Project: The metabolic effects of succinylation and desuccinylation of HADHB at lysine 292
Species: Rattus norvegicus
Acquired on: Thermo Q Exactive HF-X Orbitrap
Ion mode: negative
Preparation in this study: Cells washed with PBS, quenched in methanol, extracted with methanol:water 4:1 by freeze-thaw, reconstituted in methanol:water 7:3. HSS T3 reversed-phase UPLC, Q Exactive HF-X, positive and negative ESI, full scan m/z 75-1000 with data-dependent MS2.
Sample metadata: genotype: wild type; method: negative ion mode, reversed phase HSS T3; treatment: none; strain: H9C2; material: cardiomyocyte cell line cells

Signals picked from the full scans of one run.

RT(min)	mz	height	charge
4.22	93.034	1.7e6	-
4.22	89.020	1.6e6	-
4.22	197.081	1.3e6	-
4.23	203.032	3.3e6	-
4.23	215.032	1.4e6	-
4.23	392.120	1.2e6	-
4.23	290.067	1.2e6	-
4.26	233.085	1.6e6	-
4.26	151.061	1.3e6	-
4.26	195.102	9.9e5	-
4.26	87.044	9.2e5	-
4.26	302.022	7.3e5	-
4.27	288.127	5.3e6	1
4.27	224.165	1.5e6	-
4.27	215.092	1.3e6	-
4.27	223.097	6.0e5	-
4.27	149.045	6.0e5	-
4.28	120.037	3.0e6	-
4.28	90.027	2.3e6	-
4.28	276.974	2.0e6	-
4.28	324.125	1.2e6	-
4.28	152.034	8.6e5	-
4.28	185.154	8.1e5	-
4.30	156.924	1.7e6	-
4.30	159.029	8.7e5	-
4.30	231.124	6.5e5	-
4.31	278.016	2.4e6	-
4.31	227.092	1.9e6	-
4.31	127.014	7.8e5	-
4.31	283.454	6.9e5	-
4.31	226.108	6.5e5	-
4.31	115.003	6.4e5	-
4.31	95.024	5.9e5	-
4.31	117.074	5.1e5	-
4.31	239.089	4.9e5	-
4.31	252.490	4.6e5	-
4.32	225.025	5.7e6	-
4.32	279.012	4.5e6	-
4.32	225.007	4.2e6	-
4.32	301.059	4.2e6	1
4.32	368.106	1.8e6	-
4.32	134.942	9.3e5	-
4.32	226.007	7.3e5	-
4.32	226.025	5.1e5	-
4.33	217.047	9.1e5	-
4.33	403.555	6.6e5	-
4.33	148.043	6.4e5	-
4.33	96.921	5.7e5	-
4.33	187.087	5.6e5	-
4.35	158.089	1.2e6	-
4.35	91.054	1.1e6	-
4.35	145.061	6.0e5	-
4.36	178.972	3.9e6	-
4.36	152.071	1.7e6	-
4.36	207.022	1.2e6	-
4.36	323.106	1.1e6	-
4.36	338.048	5.1e5	-
4.36	373.141	4.7e5	-
4.37	116.971	4.7e6	-
4.37	456.110	2.3e6	-
4.37	118.968	1.9e6	-
4.37	634.174	9.7e5	-
4.37	213.056	6.6e5	-
4.37	260.096	6.5e5	-
4.37	180.066	5.4e5	-
4.37	157.013	4.6e5	-
4.38	214.145	6.1e6	-
4.38	243.010	5.0e6	-
4.38	212.979	3.7e6	-
4.38	446.194	1.6e6	-
4.38	522.158	1.4e6	-
4.38	146.982	1.0e6	-
4.38	532.195	9.8e5	-
4.38	112.039	5.7e5	-
4.38	176.092	5.2e5	-
4.38	174.946	5.0e5	-
4.40	186.113	2.2e6	-
4.40	216.106	1.6e6	-
4.40	335.109	6.9e5	-
4.40	111.008	6.7e5	-
4.40	289.009	6.2e5	-
4.40	233.043	6.0e5	-
4.40	88.011	5.5e5	-
4.40	257.139	5.2e5	-
4.41	208.930	6.4e5	-
4.41	167.044	5.4e5	-
4.42	260.975	5.4e5	-
4.42	300.972	4.5e5	-
4.43	427.166	2.1e6	-
4.43	387.150	1.7e6	-
4.43	411.194	1.1e6	-
4.43	149.060	1.0e6	-
4.43	449.148	1.0e6	-
4.43	251.111	9.8e5	-
4.43	165.091	6.3e5	-
4.43	389.145	5.1e5	-
4.43	356.048	4.6e5	-
4.45	177.055	5.1e6	1
4.45	166.013	4.6e6	-
4.45	587.286	3.0e6	1
